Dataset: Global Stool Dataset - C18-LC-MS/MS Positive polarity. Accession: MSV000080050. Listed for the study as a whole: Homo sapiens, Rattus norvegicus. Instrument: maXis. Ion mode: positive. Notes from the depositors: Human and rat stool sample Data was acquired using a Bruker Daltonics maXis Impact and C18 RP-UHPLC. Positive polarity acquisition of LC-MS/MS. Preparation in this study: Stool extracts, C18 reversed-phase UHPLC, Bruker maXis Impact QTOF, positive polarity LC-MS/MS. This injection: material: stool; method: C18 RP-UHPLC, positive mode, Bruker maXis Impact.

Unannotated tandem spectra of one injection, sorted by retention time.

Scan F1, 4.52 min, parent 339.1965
Top	164.073
High	136.078
Mid	182.084
Low	126.093 137.081 165.075 183.085

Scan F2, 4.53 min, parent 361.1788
Top	361.176
High	120.083 151.043 180.106 204.067 359.174 359.184
Mid	144.085 168.105 198.093

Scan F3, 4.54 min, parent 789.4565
Top	789.458
Mid	120.081 155.072 180.103 786.304
Low	173.085 182.088 213.121 352.172 443.226

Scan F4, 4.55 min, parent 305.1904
Top	180.104
Mid	108.082 120.083 124.077 138.092 162.093 166.088 181.107 245.167
Low	121.089

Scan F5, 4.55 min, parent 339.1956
Top	164.073
High	136.077
Mid	165.075 182.083
Low	122.063 126.092 137.080

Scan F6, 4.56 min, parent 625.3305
Top	180.102
High	305.189 343.166 344.179 345.179 622.039 625.327
Mid	166.088 484.252 609.335

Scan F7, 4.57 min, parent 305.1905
Top	180.104
Mid	108.082 120.083 124.077 138.093 162.093 166.089 181.107 245.168
Low	121.090

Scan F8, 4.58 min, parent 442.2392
Top	150.057 317.154
High	180.105 299.143
Mid	141.068 168.104 240.127 318.156
Low	136.075 273.162

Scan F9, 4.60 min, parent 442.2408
Top	301.159
High	150.057 299.143 317.154
Mid	152.072 154.088 168.104 180.105 302.163 318.157

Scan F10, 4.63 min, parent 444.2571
Top	301.160
Mid	152.073 168.104 229.137 283.148 302.163 317.154 444.256
Low	150.057 154.089

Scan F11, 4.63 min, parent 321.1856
Top	108.083 180.104
High	168.104
Mid	124.078 138.093 156.104 166.088 232.099 245.168
Low	181.107

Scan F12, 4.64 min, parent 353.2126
Top	196.099
Mid	136.078 197.103
Low	120.086 126.093 150.093 180.103 221.131 251.183 351.235

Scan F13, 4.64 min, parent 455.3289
Top	180.105
High	181.109 183.152 185.167
Mid	120.085 199.184 213.162 227.181 330.161 331.172

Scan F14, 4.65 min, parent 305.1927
Top	180.105
Mid	108.083 120.083 121.090 124.078 138.094 162.094 166.089 181.108 245.169

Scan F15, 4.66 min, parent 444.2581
Top	301.160
High	152.073 317.155
Mid	150.057 154.088 168.104 229.139 283.150 302.163 444.256

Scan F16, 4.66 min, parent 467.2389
Top	150.058
High	281.133 301.160
Mid	130.067 144.083 152.073 159.095 263.122 318.188
Low	132.082

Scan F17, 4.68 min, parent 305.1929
Top	180.106
Mid	108.083 120.083 121.091 124.078 138.094 162.094 166.089 181.108 245.169

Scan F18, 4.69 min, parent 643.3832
Top	305.193
High	180.105
Mid	166.089 245.170 306.195
Low	138.093 168.106 181.108 182.084 246.170

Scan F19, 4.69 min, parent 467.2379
Top	150.057
High	110.072 152.073 156.079
Mid	130.067 159.096 180.107 281.134 301.163 318.191

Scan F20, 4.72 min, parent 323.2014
Top	108.083 180.105
High	168.104
Mid	124.078 138.093 166.088 181.107 245.170
Low	109.086 162.093

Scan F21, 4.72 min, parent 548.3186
Top	256.134
High	180.105 196.111 548.316
Mid	178.100 197.115 238.121 244.135 257.137
Low	168.105

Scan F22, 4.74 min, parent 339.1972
Top	164.073
High	136.078
Mid	182.084
Low	122.062 137.081 165.076 183.087 191.120 291.176 309.186

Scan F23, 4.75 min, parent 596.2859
Top	292.101
Mid	180.104 293.103
Low	258.113 274.091 290.138 294.098 345.184 470.269 472.253

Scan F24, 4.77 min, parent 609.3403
Top	345.186 470.274 486.270
High	343.172 344.178
Mid	166.088 346.190 471.276 487.272 609.339

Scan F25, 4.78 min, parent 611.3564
Top	345.188 470.275 486.270 611.355
High	343.171 344.180
Mid	346.188 471.277 487.273 609.339

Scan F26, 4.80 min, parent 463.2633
Top	207.116
High	120.084 235.113
Mid	116.073 157.137 166.090 180.105 208.121
Low	162.092 229.161

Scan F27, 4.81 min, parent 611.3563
Top	345.188 470.275 611.357
High	471.278 486.270
Mid	166.090 343.171 344.178 346.191 487.272

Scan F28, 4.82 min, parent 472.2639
Top	347.178
Mid	348.182 472.263
Low	168.077 180.104 182.095 301.171 303.182 345.189 349.184

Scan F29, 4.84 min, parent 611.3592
Top	345.189 470.276 486.272 611.359
High	471.279
Mid	166.090 346.192 487.274
Low	142.089 180.105

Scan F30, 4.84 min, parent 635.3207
Top	343.173
High	344.178
Mid	633.357 635.320
Low	180.103 345.185 466.241 467.248 510.233 511.238

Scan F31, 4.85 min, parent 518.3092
Top	226.123
High	180.106 196.111 518.304
Mid	120.083 166.089 178.099 208.113 225.128 227.124

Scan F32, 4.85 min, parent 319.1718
Top	148.078 166.090
High	134.062 136.076 194.084 258.116
Mid	121.090 132.084 176.077 180.105

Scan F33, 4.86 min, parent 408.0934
Top	286.032
High	258.037 304.043
Mid	287.035 288.030 306.042
Low	260.035 305.047 406.253 408.095

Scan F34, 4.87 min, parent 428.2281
Top	243.117 303.140
High	120.083 350.193 368.203
Mid	242.135 244.120 285.131 369.209 428.228

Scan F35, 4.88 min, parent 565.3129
Top	271.150 272.157
High	262.089 440.226 565.315
Mid	180.105 273.161 397.242
Low	260.110 263.091

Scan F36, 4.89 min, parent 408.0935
Top	286.032
High	258.036 288.029
Mid	287.034 304.043 306.039
Low	180.104 230.045 260.034 362.049

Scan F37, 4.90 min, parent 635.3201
Top	343.172 344.180
Mid	345.185 469.267 512.251 635.321
Low	180.105 468.254 470.271 513.243

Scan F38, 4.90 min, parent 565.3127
Top	271.150 272.156
High	180.106 262.092 442.243 565.311
Mid	273.163 345.186 440.225 470.275

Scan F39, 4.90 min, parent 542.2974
Top	542.297
Mid	150.059 166.090 168.104 180.106 240.118 317.158 540.233
Low	136.079 150.092

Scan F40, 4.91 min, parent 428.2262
Top	120.085 180.106
High	107.052 166.087 168.106 243.115 303.138 309.166 395.136 410.298

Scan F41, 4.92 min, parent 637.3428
Top	343.175 344.184
High	345.185 469.269 637.342
Mid	470.273 512.253
Low	271.150 346.187 513.255

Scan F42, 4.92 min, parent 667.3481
Top	466.243 467.250
High	180.106 468.259 635.320
Mid	114.104 215.141 438.214 499.281 636.325

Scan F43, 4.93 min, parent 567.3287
Top	180.106 262.090
High	345.187 442.239 567.336
Mid	263.094 271.151 272.156 470.273 565.327

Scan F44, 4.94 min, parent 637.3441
Top	344.184
High	343.175 637.342
Mid	345.185 469.269 512.253
Low	271.151 346.187 470.273 513.255

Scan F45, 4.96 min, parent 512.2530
Top	180.105
High	345.153 357.187
Mid	120.084 126.096 129.103 137.062 168.106 181.106 510.232

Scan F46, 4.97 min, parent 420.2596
Top	234.155
High	174.132
Mid	168.106 216.143 235.157 295.172 359.243
Low	126.093 128.074 175.134

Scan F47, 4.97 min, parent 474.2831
Top	182.097
Mid	136.090 183.099 474.281
Low	137.092 168.106 170.096 180.106

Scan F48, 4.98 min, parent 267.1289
Top	165.058
High	151.041 189.095
Mid	108.068 115.051 119.050 136.041 149.101 203.112 207.106

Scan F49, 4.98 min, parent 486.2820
Top	361.196
Mid	196.112 343.185 362.199 486.283
Low	178.101 180.105 182.095 345.154 359.203

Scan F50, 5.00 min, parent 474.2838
Top	182.097
Mid	136.090 180.107 474.282
Low	168.105 170.096 183.100 346.139 346.192 471.276

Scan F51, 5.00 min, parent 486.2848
Top	361.197
High	359.206
Mid	180.106 196.113 343.184 360.210 362.200 484.293 486.282
Low	126.095

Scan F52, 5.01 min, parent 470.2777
Top	345.190
High	470.278
Mid	166.090 180.106 346.193
Low	126.094 156.080 182.097 285.166 344.183

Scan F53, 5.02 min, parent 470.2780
Top	345.191
High	470.279
Mid	156.080 166.090 285.167 344.183 346.193
Low	110.074 180.107 346.136

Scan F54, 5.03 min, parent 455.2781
Top	330.190
Mid	165.105 271.152 288.178 331.194 455.276
Low	135.094 178.091 180.106 414.310

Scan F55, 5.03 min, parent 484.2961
Top	196.113
Mid	110.074 178.102 180.107 359.203 361.197
Low	156.081 166.092 168.104 184.112

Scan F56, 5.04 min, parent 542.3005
Top	240.112
Mid	150.061 180.107 241.115 542.303
Low	133.036 140.057 168.104 205.089 540.286

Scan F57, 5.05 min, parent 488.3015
Top	196.114
Mid	178.102 197.116 488.302
Low	110.074 168.106 179.105 180.107 184.113

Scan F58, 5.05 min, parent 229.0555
Top	157.069
High	128.065 185.063 229.054
Mid	129.073 131.053 139.057 155.064 158.071 184.056

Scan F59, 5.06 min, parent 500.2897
Top	375.202
High	180.108 500.289
Mid	260.134 343.175 344.179 357.191 374.194 376.206 377.146

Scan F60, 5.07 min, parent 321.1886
Top	108.084 136.079 150.095
High	168.106 178.091
Mid	126.095 151.098 169.109 196.101
Low	233.171
